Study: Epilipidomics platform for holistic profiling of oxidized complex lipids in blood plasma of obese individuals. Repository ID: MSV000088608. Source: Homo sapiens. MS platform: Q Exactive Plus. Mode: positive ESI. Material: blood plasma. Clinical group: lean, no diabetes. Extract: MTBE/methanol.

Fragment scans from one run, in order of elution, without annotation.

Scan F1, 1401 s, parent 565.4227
```
57.071=72
81.070=100
85.102=59
95.086=81
97.101=55
127.118=46
282.279=69
310.309=60
474.267=50
529.290=58
```

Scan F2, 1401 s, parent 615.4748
```
67.055=55
81.070=48
89.061=72
217.852=41
247.131=100
274.896=43
467.733=43
507.680=52
```

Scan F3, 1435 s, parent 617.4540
```
69.071=84
86.097=100
141.941=75
254.202=90
587.202=95
```

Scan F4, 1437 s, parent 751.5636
```
80.017=3
86.097=100
87.100=16
95.086=4
179.793=3
183.125=4
228.051=7
311.184=3
314.999=3
334.378=3
335.188=3
627.099=3
711.267=4
```

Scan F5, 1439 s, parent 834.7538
```
67.055=37
69.070=29
71.086=29
81.071=74
83.086=26
85.101=46
86.097=40
91.058=42
93.985=31
95.086=64
184.073=100
249.198=31
763.191=33
```

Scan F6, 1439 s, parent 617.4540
```
69.071=100
71.086=98
78.908=81
95.086=92
120.890=91
149.068=79
408.759=88
436.509=93
560.989=90
```

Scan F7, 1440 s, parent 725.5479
```
60.057=100
60.082=13
79.868=5
109.101=6
142.929=6
228.169=8
262.745=5
335.974=5
366.313=5
435.435=5
609.329=6
669.270=6
```

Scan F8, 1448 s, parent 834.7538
```
86.097=26
91.058=30
96.022=21
125.001=24
184.074=100
200.111=23
426.403=24
515.432=27
789.000=28
```

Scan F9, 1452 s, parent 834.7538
```
68.914=29
91.058=46
184.074=100
313.135=35
319.052=32
491.316=35
544.519=31
```

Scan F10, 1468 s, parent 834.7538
```
79.055=19
147.176=20
149.968=18
184.072=100
292.206=26
600.541=34
```

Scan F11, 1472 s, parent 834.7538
```
85.102=37
91.058=45
137.991=36
184.074=100
243.184=40
374.883=43
606.900=40
703.751=42
```

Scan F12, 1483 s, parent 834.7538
```
91.058=53
102.051=39
184.073=100
643.433=53
819.828=46
```

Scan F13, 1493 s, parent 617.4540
```
69.071=75
73.029=75
86.097=100
95.935=64
186.153=62
367.967=73
417.485=70
```

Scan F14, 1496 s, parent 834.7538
```
62.971=31
91.058=62
167.055=32
184.073=100
321.185=34
405.825=35
```

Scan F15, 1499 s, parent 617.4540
```
59.512=5
67.016=6
67.456=5
69.071=8
71.551=100
76.171=5
93.543=5
95.914=6
97.703=17
97.710=9
102.353=6
162.245=5
```
